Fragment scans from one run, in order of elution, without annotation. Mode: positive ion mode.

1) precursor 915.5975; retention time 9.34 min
(203.1053 108);(213.1688 54);(237.1067 47);(259.1708 999);(260.1745 196);(261.1731 81);(271.1296 64);(363.1692 57);(444.9339 51);(521.3374 80);(550.4825 47);(555.4334 48);(595.4034 50);(619.5212 73);(707.4355 50);(911.7431 71);(913.5859 82);(913.7912 50)

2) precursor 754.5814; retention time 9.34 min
(184.0725 413);(245.2273 611);(257.2280 825);(258.2320 259);(274.2540 999);(275.2365 467);(292.2620 253);(300.2913 539);(365.1391 179);(398.3678 213);(454.3184 199);(556.5104 476);(557.5095 347);(558.5182 185);(574.5149 678);(575.5059 166);(613.5549 217);(752.4633 335)

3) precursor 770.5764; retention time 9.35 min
(184.0724 999);(235.1582 140);(256.2075 145);(261.2120 250);(273.2230 353);(274.2294 164);(282.2823 159);(290.2576 245);(300.2932 314);(301.3016 145);(327.2307 210);(364.3260 174);(388.2445 281);(402.3388 178);(413.2635 142);(420.3479 385);(590.5151 233);(590.5496 139)

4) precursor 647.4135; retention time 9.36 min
(195.0685 169);(197.1844 132);(224.0911 148);(235.1343 245);(261.0942 198);(263.1248 203);(264.1335 235);(281.1367 770);(291.9126 189);(344.2060 126);(480.3467 137);(535.2954 222);(539.7572 134);(587.3892 239);(588.4073 210);(644.4327 160);(645.4485 596);(647.4122 999)

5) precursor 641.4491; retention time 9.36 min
(205.1072 103);(224.1302 76);(233.0946 85);(235.1339 193);(263.1257 80);(271.1768 107);(281.1485 143);(317.1838 108);(329.1785 81);(363.1244 140);(388.2395 72);(391.2770 120);(413.2522 76);(417.2913 122);(469.3119 85);(477.3177 999);(638.4572 73);(641.4428 98)

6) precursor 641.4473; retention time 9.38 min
(247.0616 84);(263.1315 237);(271.1839 96);(281.1375 304);(282.1429 117);(285.1010 87);(295.1120 115);(317.1812 282);(321.0259 91);(322.1608 95);(335.1956 121);(465.3322 103);(469.2990 110);(477.3193 999);(478.3247 157);(577.4086 96);(587.3469 82);(595.2305 84)

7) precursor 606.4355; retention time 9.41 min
(189.1262 100);(217.1223 299);(234.1503 191);(235.1340 204);(258.1505 457);(259.1541 172);(276.1583 999);(277.1655 202);(316.1923 93);(322.1660 504);(323.1729 204);(336.1807 885);(337.1831 101);(382.1822 194);(434.2863 401);(435.2902 184);(494.3033 287);(603.5704 97)

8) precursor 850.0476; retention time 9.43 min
(305.9769 38);(320.0738 45);(379.2797 38);(401.3095 42);(403.1061 65);(423.3390 84);(515.3272 39);(652.5739 45);(675.9702 63);(768.3378 37);(808.0005 999);(809.0140 123);(831.5809 47);(832.5259 39);(846.5399 65);(846.6167 48);(847.5143 97);(847.6356 185)

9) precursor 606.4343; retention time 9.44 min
(217.1217 299);(235.1310 390);(235.1649 133);(258.1490 743);(276.1599 999);(277.1634 219);(295.1747 169);(304.1546 221);(311.2462 134);(322.1673 792);(323.1666 154);(336.1766 668);(337.1816 201);(351.2579 193);(364.1760 253);(434.2888 600);(435.2886 142);(547.2252 132)

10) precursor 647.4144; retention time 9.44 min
(180.1671 77);(235.1375 222);(248.0632 78);(254.1457 74);(263.1217 110);(264.1278 96);(282.1417 102);(302.1763 78);(305.1139 77);(306.1364 85);(433.0289 81);(475.2643 133);(494.3687 88);(587.3900 199);(589.3997 104);(644.7090 69);(645.5137 102);(647.4136 999)

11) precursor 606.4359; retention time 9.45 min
(217.1216 223);(235.1302 281);(258.1474 669);(276.1594 999);(277.1611 227);(291.1535 118);(300.0095 112);(305.1556 147);(322.1608 389);(323.1646 186);(336.1812 296);(337.1803 205);(382.1895 140);(434.2881 704);(435.2992 225);(440.3002 105);(494.3037 107);(604.4416 148)

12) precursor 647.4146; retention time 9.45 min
(223.0990 130);(235.1350 170);(253.1394 104);(281.1376 198);(305.1215 117);(329.1851 111);(333.2426 100);(376.1873 94);(388.2374 103);(475.2714 98);(476.2822 166);(492.3328 97);(511.3318 98);(535.2961 110);(547.4661 96);(587.3969 157);(645.4604 135);(647.4145 999)

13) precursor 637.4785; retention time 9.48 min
(177.0574 314);(223.1446 524);(251.1391 142);(265.1529 165);(269.1502 270);(307.2008 134);(311.1585 381);(335.1937 153);(353.2036 193);(363.2625 740);(378.2575 188);(381.2758 999);(382.2845 255);(423.2847 526);(441.2965 320);(465.3407 241);(553.4193 400);(637.4716 154)

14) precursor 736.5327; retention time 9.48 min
(184.0726 105);(185.0813 60);(282.2747 59);(283.2858 39);(290.1761 33);(300.2927 37);(318.3059 38);(447.1576 33);(536.4990 55);(554.5165 125);(555.5185 52);(556.3759 37);(556.5151 46);(621.3427 34);(663.5074 50);(665.5396 35);(734.4695 48);(736.5328 999)

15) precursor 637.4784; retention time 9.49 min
(223.1404 701);(224.1389 349);(251.1424 601);(269.1507 489);(311.1602 925);(353.2068 935);(363.2657 292);(381.2719 999);(382.2746 317);(423.2794 440);(441.3014 313);(465.3371 385);(525.3507 263);(553.4223 385);(554.4197 419);(577.4573 427);(581.3839 250);(634.4151 237)

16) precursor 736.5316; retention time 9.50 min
(184.0731 92);(256.1518 57);(256.1892 67);(282.2741 66);(289.2011 61);(339.0717 55);(378.3268 57);(398.2396 60);(426.3758 62);(460.1275 56);(474.3798 128);(498.3904 61);(549.3823 66);(599.4976 102);(663.4973 54);(679.4459 57);(695.4724 57);(736.5323 999)

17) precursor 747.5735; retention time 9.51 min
(184.0732 98);(279.2650 58);(310.3076 68);(341.3152 71);(505.3347 96);(563.3833 71);(603.5300 504);(604.5328 241);(605.5452 189);(606.5502 68);(609.5742 62);(635.4433 146);(663.4972 92);(664.5114 109);(685.4780 395);(686.4783 277);(745.4915 354);(747.5702 999)

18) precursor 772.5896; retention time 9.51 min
(184.0713 868);(249.1141 124);(263.2357 163);(280.2611 438);(289.1903 153);(290.2534 126);(292.2616 999);(293.2449 184);(300.2883 195);(310.2712 367);(311.2823 258);(364.3184 234);(376.3184 342);(410.3563 135);(528.5111 139);(572.5056 143);(574.5147 404);(592.5240 185)

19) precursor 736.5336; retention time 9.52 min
(184.0738 45);(306.8557 15);(317.2218 14);(362.1694 20);(379.2178 28);(425.1003 14);(449.2838 14);(457.3645 13);(474.3820 22);(554.5100 17);(592.5452 22);(593.5485 13);(603.4739 13);(619.4682 18);(663.4963 38);(733.5328 15);(734.5933 14);(736.5333 999)

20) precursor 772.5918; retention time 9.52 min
(184.0756 535);(274.2536 219);(278.2514 225);(280.2669 276);(290.2474 428);(292.2649 999);(293.2623 196);(308.2634 481);(309.2623 266);(364.3221 208);(376.3236 281);(392.3547 251);(554.4866 207);(560.5049 217);(572.5170 323);(574.5203 410);(590.5078 241);(592.5302 313)

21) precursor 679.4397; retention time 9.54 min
(193.0855 110);(195.0983 86);(199.1171 80);(239.0904 513);(239.2325 115);(240.0919 172);(295.1588 81);(313.1793 115);(353.3204 79);(393.1479 82);(435.3440 81);(505.2685 79);(537.4779 107);(567.3145 200);(619.4367 86);(663.5615 75);(677.4174 340);(679.4364 999)

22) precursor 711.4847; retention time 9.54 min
(196.1218 55);(203.1071 57);(233.2300 57);(245.2219 85);(250.2512 116);(254.2570 47);(259.2400 64);(262.2534 999);(263.2575 180);(280.2640 52);(307.2335 58);(368.3251 51);(504.4789 108);(516.4750 140);(518.4923 66);(534.4858 58);(692.6475 69);(709.4868 51)

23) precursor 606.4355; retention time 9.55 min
(192.0645 32);(245.1183 52);(258.1483 41);(263.1355 33);(276.1602 297);(277.1572 66);(304.1524 245);(305.1617 30);(322.1641 999);(323.1696 211);(324.1722 39);(388.2834 35);(416.2756 65);(434.2894 254);(435.2979 51);(494.3080 55);(546.4180 46);(606.4327 43)

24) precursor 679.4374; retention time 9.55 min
(193.0822 149);(221.0822 324);(237.0766 152);(239.0905 920);(257.0974 130);(293.1730 102);(313.1614 122);(338.2185 96);(371.0800 95);(376.2832 97);(507.2836 124);(513.2310 107);(567.3040 135);(618.4048 105);(619.4189 206);(677.4149 430);(677.4857 184);(679.4398 999)

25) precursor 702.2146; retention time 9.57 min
(223.0628 395);(225.0428 202);(266.9989 191);(281.0536 118);(285.0090 280);(299.0620 369);(300.0667 99);(341.0215 206);(355.0682 999);(356.0708 355);(357.0669 173);(359.0273 576);(360.0314 158);(361.0248 119);(371.1013 113);(373.0838 96);(429.0907 164);(431.0832 97)

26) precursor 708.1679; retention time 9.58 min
(177.0877 98);(260.1726 90);(267.9940 188);(280.2686 225);(301.0526 128);(302.0652 100);(337.2871 86);(357.0659 163);(358.0618 176);(361.0282 148);(362.0325 94);(411.3637 83);(452.4313 98);(475.2550 87);(563.4952 119);(613.4874 93);(692.6469 258);(708.1706 999)

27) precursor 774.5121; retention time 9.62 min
(184.0751 209);(215.1344 27);(245.1516 32);(295.1196 32);(328.1403 31);(334.1706 103);(352.1790 35);(482.1577 32);(602.3663 52);(662.3987 30);(693.9810 41);(712.4735 45);(714.4944 172);(715.4939 61);(718.4828 46);(772.4923 115);(772.5829 27);(774.5076 999)

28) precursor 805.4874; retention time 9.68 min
(203.1268 128);(415.1761 823);(416.1744 254);(433.1827 146);(471.2354 813);(472.2408 356);(527.2980 999);(528.2955 175);(529.3026 195);(563.2227 256);(565.2294 136);(619.2802 238);(675.3517 263);(731.4193 274);(732.4067 139);(748.5048 148);(750.5458 140);(803.5450 128)

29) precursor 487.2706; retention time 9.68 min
(189.0924 377);(217.1069 562);(217.1953 557);(219.1719 999);(233.0650 415);(259.2447 420);(260.1719 513);(269.1827 399);(286.2713 688);(301.0339 393);(363.0988 382);(381.1700 470);(387.9865 459);(406.1303 426);(414.3875 431);(418.0384 459);(464.2027 366);(470.4598 344)

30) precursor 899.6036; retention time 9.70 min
(219.1726 363);(220.1755 148);(406.1899 238);(407.1555 128);(545.2238 105);(546.2222 154);(599.4882 216);(600.5083 147);(601.5100 191);(603.5302 206);(605.2379 642);(606.2258 214);(623.2520 267);(767.4214 107);(895.5663 107);(897.6239 126);(897.7386 208);(899.5974 999)

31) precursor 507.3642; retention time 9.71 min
(186.9468 81);(187.1495 150);(213.0588 83);(217.1230 114);(227.0404 128);(234.2259 162);(235.1020 128);(248.0958 97);(267.9866 101);(328.8130 126);(343.1070 150);(348.7285 91);(395.2537 155);(396.2434 142);(410.4011 120);(430.3629 81);(505.3329 145);(507.3683 999)

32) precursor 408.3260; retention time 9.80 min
(183.1117 53);(201.1307 46);(224.1352 57);(226.1732 54);(228.1658 42);(240.1441 47);(256.1764 66);(269.1586 47);(324.2733 47);(326.2849 66);(329.3229 49);(350.2430 55);(350.2785 122);(351.2538 64);(351.2836 60);(380.3292 50);(391.3172 48);(408.3249 999)

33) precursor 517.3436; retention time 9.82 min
(175.0148 18);(251.0452 306);(252.0507 26);(253.0506 16);(295.1268 14);(307.1105 818);(308.1111 90);(309.1222 16);(316.2230 15);(325.1105 22);(363.1718 999);(363.2723 16);(364.1761 192);(365.1791 41);(381.1750 34);(419.2335 59);(420.2317 22);(515.3530 14)

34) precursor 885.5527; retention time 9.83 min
(184.0721 47);(214.1018 37);(229.0811 35);(331.1145 35);(371.1620 30);(371.3324 35);(389.1886 38);(440.1505 30);(593.2786 45);(606.2470 45);(608.1770 30);(608.2515 59);(609.2827 54);(610.2787 58);(825.5301 37);(883.6563 33);(883.7243 33);(885.5527 999)

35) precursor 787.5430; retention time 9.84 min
(184.0741 740);(185.0744 153);(203.1061 83);(203.1414 84);(256.1768 103);(304.2652 89);(321.0982 122);(389.2452 84);(416.3418 83);(492.1744 105);(505.3856 119);(669.3520 92);(676.4006 91);(706.5334 84);(727.5236 374);(728.5255 202);(784.5358 134);(787.5500 999)

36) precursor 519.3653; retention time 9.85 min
(187.1513 179);(203.0453 134);(223.0240 135);(251.0443 230);(277.1024 109);(278.1361 115);(283.0497 94);(304.2881 101);(307.1071 666);(308.1133 130);(313.0509 116);(333.1682 144);(363.1688 265);(364.1847 124);(407.2385 278);(408.2467 321);(409.2337 110);(519.3602 999)

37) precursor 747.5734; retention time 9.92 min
(181.0979 31);(189.1658 31);(195.0068 43);(241.0750 53);(288.1518 28);(306.2779 38);(431.3201 30);(521.3282 28);(575.4858 39);(603.5345 104);(604.5449 40);(605.5398 70);(606.5441 34);(633.4232 29);(635.4552 55);(687.4826 52);(745.5577 196);(747.5768 999)

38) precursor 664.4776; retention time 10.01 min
(196.0721 93);(216.1338 161);(235.0953 99);(235.1342 107);(245.1171 86);(261.1181 88);(262.1490 88);(282.1638 117);(387.3110 96);(394.2239 92);(440.2307 283);(492.3339 250);(493.3280 92);(502.5181 114);(544.2230 144);(552.3526 811);(553.3575 388);(664.4783 999)

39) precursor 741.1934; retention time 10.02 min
(181.1221 215);(195.0642 243);(221.0853 259);(239.0560 926);(241.0663 241);(262.2183 220);(262.2509 269);(276.2656 442);(281.0513 359);(299.0621 999);(300.0677 222);(301.0480 219);(359.0291 791);(363.0290 225);(367.1263 219);(382.3321 262);(415.0386 394);(603.5361 402)

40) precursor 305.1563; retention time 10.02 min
(197.0696 103);(197.1343 87);(215.8862 108);(233.8952 78);(305.1566 999)

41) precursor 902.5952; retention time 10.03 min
(255.1802 62);(265.2541 65);(309.1322 88);(389.1662 90);(406.1836 242);(407.1859 62);(409.3004 82);(601.5177 91);(606.2396 86);(623.2455 301);(624.2744 90);(787.5043 64);(842.5772 67);(843.5728 91);(899.6219 109);(899.7452 62);(900.5842 199);(902.5920 999)

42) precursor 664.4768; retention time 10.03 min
(214.1155 117);(260.1195 103);(278.1458 122);(290.2226 164);(336.2138 124);(380.2058 142);(390.2528 162);(391.2674 131);(398.2199 133);(440.2196 291);(492.3297 149);(493.3387 238);(495.2591 100);(548.3926 146);(550.3690 110);(552.3567 359);(553.3616 240);(664.4758 999)

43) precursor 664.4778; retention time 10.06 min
(216.1378 64);(278.1425 87);(290.2033 55);(318.2056 76);(372.2592 70);(380.2014 92);(436.2646 92);(440.2233 78);(492.3362 135);(508.3642 89);(548.3948 76);(550.3668 136);(552.3498 443);(553.3588 332);(661.4434 77);(662.4960 160);(662.5538 58);(664.4749 999)

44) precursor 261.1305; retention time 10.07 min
(173.0732 103);(174.0981 149);(190.0868 130);(202.1022 76);(261.1309 999)

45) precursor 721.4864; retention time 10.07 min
(195.0686 92);(239.0579 137);(249.0791 215);(267.0881 244);(285.0932 223);(308.1491 279);(327.1769 111);(332.1494 169);(341.1533 94);(438.2787 94);(462.2833 225);(592.3524 88);(604.5331 125);(661.4778 145);(662.4762 128);(718.7224 87);(719.4730 519);(721.4897 999)

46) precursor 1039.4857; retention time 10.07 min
(222.2369 28);(247.1042 29);(269.1868 36);(303.1603 29);(479.3106 32);(533.2563 49);(534.2519 43);(592.2711 47);(593.2686 134);(594.2765 74);(871.5706 999);(872.5764 499);(873.5801 195);(874.5724 74);(874.7413 31);(902.8660 29);(1036.7354 37);(1037.6726 64)

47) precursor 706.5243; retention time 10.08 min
(260.1596 59);(306.1294 66);(307.1397 66);(352.1355 70);(353.1494 55);(370.1450 72);(418.2636 52);(464.2768 94);(482.2791 179);(483.2658 54);(483.3118 62);(548.3875 88);(594.4063 545);(595.4018 181);(596.4029 110);(649.6145 53);(704.5867 64);(706.5225 999)

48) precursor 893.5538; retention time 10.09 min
(267.2050 27);(406.1905 44);(443.2344 25);(539.2409 999);(540.2454 323);(541.2427 39);(542.2447 21);(555.2403 26);(583.2256 31);(584.2396 28);(599.5023 34);(600.5110 42);(614.2392 29);(614.2708 23);(615.2541 192);(616.2589 111);(617.2556 35);(893.5571 235)

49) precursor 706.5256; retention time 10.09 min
(219.0968 58);(306.1352 145);(360.2309 61);(370.1471 260);(401.2527 57);(418.2608 57);(464.2563 70);(482.2771 271);(483.2693 61);(546.3140 58);(548.3972 61);(550.4095 57);(564.5032 89);(576.3813 67);(576.4203 61);(594.3992 818);(595.3935 130);(706.5221 999)

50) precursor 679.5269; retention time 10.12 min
(177.0882 288);(203.1811 178);(279.1363 346);(335.1994 399);(336.1993 193);(346.2309 178);(353.2075 398);(391.2580 928);(392.2655 346);(437.3466 311);(465.3303 999);(483.3453 178);(521.3905 533);(567.4000 223);(595.4676 308);(677.4352 194);(677.6721 191);(679.5223 400)

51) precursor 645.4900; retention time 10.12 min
(177.0886 969);(193.1171 448);(226.1216 119);(265.1767 690);(266.1787 148);(286.1417 296);(309.2014 492);(310.2075 163);(337.2347 999);(338.2365 210);(360.2086 194);(378.2284 432);(397.2924 155);(406.2197 170);(407.2224 111);(425.3172 111);(469.3474 342);(645.4977 124)

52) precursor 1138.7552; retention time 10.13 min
(563.2262 855);(564.2285 250);(619.2889 752);(620.2906 272);(675.3524 933);(676.3547 331);(729.2904 819);(730.2936 500);(731.4150 999);(732.4161 453);(785.3509 945);(786.3564 447);(787.4824 270);(841.4167 498);(842.4162 304);(843.5350 319);(897.4813 287);(1138.7515 275)

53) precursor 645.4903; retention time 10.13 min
(177.0882 999);(178.0948 91);(193.1199 569);(209.1542 186);(265.1770 116);(271.1097 78);(282.2195 78);(286.1471 248);(304.1503 151);(309.2057 247);(310.2009 105);(313.2801 81);(325.2328 79);(337.2323 383);(364.1141 83);(378.2263 264);(406.2195 121);(643.5046 90)

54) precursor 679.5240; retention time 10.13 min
(297.1414 222);(335.1933 758);(343.1343 281);(353.2080 271);(391.2580 999);(392.2651 283);(409.2292 296);(409.2643 302);(423.3725 210);(465.3296 956);(466.3403 243);(521.3923 451);(595.4603 575);(624.3813 216);(676.6714 251);(677.4070 255);(677.4885 222);(679.5214 269)

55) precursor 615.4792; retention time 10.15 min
(169.0828 169);(177.0884 999);(178.0890 118);(193.1204 540);(194.1204 183);(197.0824 176);(209.1658 98);(223.0620 225);(229.1217 80);(241.0688 250);(296.1142 87);(325.2322 90);(337.2309 314);(338.2300 137);(469.3486 380);(497.3754 110);(539.2809 83);(566.4695 86)

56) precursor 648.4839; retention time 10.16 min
(176.1057 179);(190.1232 356);(226.1212 232);(245.1245 188);(276.1650 145);(286.1437 860);(304.1548 625);(322.1657 200);(323.1708 201);(332.1508 142);(350.1666 183);(360.2138 451);(378.2238 999);(406.2224 502);(434.2927 321);(462.2866 174);(464.3032 143);(490.3532 223)

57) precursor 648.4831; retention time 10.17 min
(188.1080 166);(190.1214 292);(226.1250 149);(245.1140 259);(276.1555 112);(286.1452 999);(287.1511 253);(304.1499 323);(322.1600 390);(350.1571 287);(378.2262 915);(379.2246 302);(406.2233 249);(434.2938 215);(462.2841 129);(490.3568 209);(518.3387 118);(648.4781 190)

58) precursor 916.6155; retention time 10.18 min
(263.2382 46);(339.2895 51);(360.1913 61);(378.1886 126);(477.3991 41);(551.2629 142);(552.2681 67);(601.5176 58);(602.5356 49);(603.5369 153);(605.5627 40);(607.2598 48);(619.5206 147);(639.2574 41);(856.5825 107);(857.5993 41);(914.5962 82);(916.6138 999)

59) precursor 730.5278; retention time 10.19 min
(184.0738 77);(195.0999 143);(200.0945 59);(221.0838 88);(237.0779 131);(239.0912 152);(240.0964 107);(257.1031 128);(319.2180 61);(340.2162 76);(369.2244 101);(555.4113 68);(591.5305 73);(618.3950 145);(619.3939 52);(673.4624 102);(728.5012 236);(730.5197 999)

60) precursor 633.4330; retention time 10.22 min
(185.0046 40);(251.1243 43);(258.1056 52);(271.2021 37);(274.0209 47);(280.2611 44);(285.2593 36);(321.1402 57);(409.1872 38);(417.0032 43);(447.2357 38);(458.3511 37);(477.3130 38);(521.3076 272);(522.3129 98);(585.4474 34);(614.5125 46);(633.4293 999)

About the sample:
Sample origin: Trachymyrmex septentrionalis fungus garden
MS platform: maXis
Extract: dichloromethane/methanol
Material: fungus garden
Method: C18 reversed phase, ESI, maXis Q-TOF
Data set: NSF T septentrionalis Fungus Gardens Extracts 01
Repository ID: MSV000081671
